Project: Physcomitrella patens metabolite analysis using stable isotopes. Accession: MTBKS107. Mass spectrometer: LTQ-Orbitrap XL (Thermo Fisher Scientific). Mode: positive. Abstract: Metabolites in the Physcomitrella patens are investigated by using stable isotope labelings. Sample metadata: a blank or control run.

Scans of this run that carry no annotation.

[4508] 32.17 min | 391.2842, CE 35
149.131 100
166.964 25
259.931 11
260.725 10
278.949 39
280.095 4
297.048 6
298.089 9
299.059 8
327.051 13
327.993 5
329.113 5
345.104 9
346.134 5
347.130 4
372.018 8
373.047 12
374.352 5

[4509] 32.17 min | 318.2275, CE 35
111.111 4
137.137 16
157.005 5
159.105 7
177.111 6
179.108 5
213.010 5
215.214 5
237.039 7
239.103 7
254.886 58
272.859 100
277.016 13
278.081 8
294.925 5
300.191 28
301.193 8
309.091 14

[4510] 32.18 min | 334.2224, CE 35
101.027 25
111.087 14
113.056 54
125.169 9
141.158 12
165.187 10
175.135 8
215.154 12
219.208 17
231.005 8
252.898 15
270.926 72
288.008 11
288.945 100
293.095 11
298.318 8
315.701 20
316.702 45

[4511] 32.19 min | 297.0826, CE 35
279.092 12
281.098 100

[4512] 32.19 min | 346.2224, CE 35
169.106 14
183.154 5
196.941 5
227.239 5
237.178 5
243.033 8
254.899 8
258.136 6
265.170 25
268.172 5
283.078 79
287.111 4
297.107 7
300.872 100
310.261 10
318.096 6
328.257 44
329.242 8

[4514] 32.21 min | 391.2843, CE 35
149.015 100
150.027 7
167.021 24
260.032 7
278.933 39
279.968 3
296.968 5
298.028 16
298.943 7
309.203 6
327.020 20
328.186 6
329.135 5
345.118 18
347.028 6
372.017 6
372.991 12
374.220 4

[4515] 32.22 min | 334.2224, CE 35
97.134 14
98.956 12
101.095 12
113.036 54
123.113 31
131.122 8
153.088 11
164.937 9
171.036 16
195.227 10
219.191 46
230.758 11
270.821 100
287.779 22
293.124 21
298.921 17
315.965 59
317.156 26

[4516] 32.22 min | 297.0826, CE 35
279.229 12
281.067 100

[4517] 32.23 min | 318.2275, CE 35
95.053 6
97.057 6
99.075 5
109.100 6
113.104 4
123.115 4
137.111 17
159.130 6
177.097 3
212.893 5
214.970 18
236.989 12
239.138 5
254.971 76
272.294 27
273.086 100
300.175 15
301.153 15

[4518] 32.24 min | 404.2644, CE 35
125.002 5
137.084 6
169.005 6
177.231 4
181.050 5
195.004 8
223.088 10
241.161 7
263.291 4
299.145 7
306.869 4
323.153 19
325.106 17
341.092 100
358.840 41
362.785 5
369.258 7
386.142 25

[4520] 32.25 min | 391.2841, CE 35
149.109 100
167.025 23
168.056 4
259.767 5
278.958 35
297.272 6
298.055 10
299.187 7
309.363 5
326.968 18
328.105 7
329.021 6
344.908 13
346.038 8
347.084 4
372.091 6
373.008 8
374.156 8

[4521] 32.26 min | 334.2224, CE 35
99.095 18
101.069 24
111.098 35
113.091 56
121.159 8
137.043 12
139.087 8
182.950 11
187.227 12
213.265 17
248.070 12
249.214 8
253.100 23
288.277 26
289.017 100
292.992 17
298.082 13
325.107 12

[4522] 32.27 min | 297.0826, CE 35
279.260 12
281.121 100

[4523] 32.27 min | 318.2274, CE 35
96.926 5
137.126 8
155.043 6
156.037 4
159.094 13
179.202 6
197.111 4
215.025 26
236.210 6
237.165 8
238.999 10
254.984 100
272.300 13
272.902 84
277.026 14
290.244 9
300.267 22
301.120 7

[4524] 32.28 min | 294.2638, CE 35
249.107 100
253.135 4
276.181 17

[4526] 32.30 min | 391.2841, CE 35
123.096 5
149.036 100
150.064 6
166.987 22
278.867 43
297.216 4
297.972 11
299.004 9
309.183 5
309.892 4
326.975 21
329.221 5
345.107 12
347.067 5
349.952 6
371.940 10
373.074 12
374.293 5

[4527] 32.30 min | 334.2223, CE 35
97.046 11
99.073 13
113.068 56
131.128 12
153.080 13
157.052 10
171.186 13
219.266 15
253.074 15
271.078 51
289.038 100
292.865 32
298.296 10
309.684 10
310.917 12
316.327 83
318.880 10
325.160 26

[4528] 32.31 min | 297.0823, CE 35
279.308 10
281.064 100

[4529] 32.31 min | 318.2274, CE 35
123.036 6
137.163 6
158.938 11
179.128 5
211.067 5
215.017 22
236.924 7
239.057 11
254.016 11
254.953 100
272.314 22
273.016 91
274.135 5
277.006 14
279.019 6
300.001 37
301.142 22
308.838 5

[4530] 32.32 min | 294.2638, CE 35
249.065 100
252.911 7
253.872 6
276.046 10
277.106 4

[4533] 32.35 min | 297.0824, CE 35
278.780 4
281.087 100

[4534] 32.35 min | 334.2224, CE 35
97.045 12
101.101 16
111.151 19
113.127 62
123.150 12
153.100 23
157.082 22
170.929 34
207.114 16
213.015 18
231.039 12
252.903 17
270.858 87
287.993 22
289.035 100
314.364 10
316.092 43
316.897 30

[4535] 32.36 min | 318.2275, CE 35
114.983 4
137.062 14
140.857 7
156.863 4
159.079 12
182.997 4
215.087 9
237.012 7
239.026 8
255.056 59
270.726 4
272.879 100
274.188 4
277.178 4
278.786 3
283.236 5
300.235 22
301.264 8

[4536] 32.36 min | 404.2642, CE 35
156.869 7
158.898 5
161.004 5
169.080 8
177.186 9
187.177 5
195.030 6
265.215 4
283.195 7
299.325 5
323.128 22
325.140 26
341.022 100
343.970 4
358.300 8
358.947 28
386.190 34
387.121 12

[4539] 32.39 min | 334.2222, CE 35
99.134 13
113.095 34
122.916 12
141.138 22
160.133 11
169.190 11
171.021 12
204.143 17
213.042 11
230.892 17
253.124 16
271.057 85
287.787 22
288.889 97
292.140 16
292.965 40
294.118 11
316.261 100

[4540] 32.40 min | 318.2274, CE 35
97.081 15
113.081 6
123.119 8
137.117 22
139.007 8
159.064 13
179.230 12
214.955 18
237.298 13
255.105 72
272.293 32
273.076 100
277.159 13
283.150 10
297.056 6
300.216 31
301.018 31
306.081 6

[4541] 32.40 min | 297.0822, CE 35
279.224 15
281.041 100

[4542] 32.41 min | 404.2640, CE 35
137.166 9
177.185 4
183.033 7
195.143 7
240.942 6
283.286 8
300.946 7
305.244 5
307.070 9
323.253 16
325.207 21
341.128 100
359.120 36
363.818 4
368.289 8
369.178 4
386.227 12
387.268 13

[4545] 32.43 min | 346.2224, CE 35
113.137 10
154.990 29
169.006 15
175.030 11
183.008 19
241.108 15
243.090 22
265.165 19
267.127 28
283.105 100
286.335 9
300.310 43
301.093 87
305.090 18
310.336 26
328.102 75
329.078 28
336.897 11

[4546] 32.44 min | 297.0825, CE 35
279.176 12
281.094 100
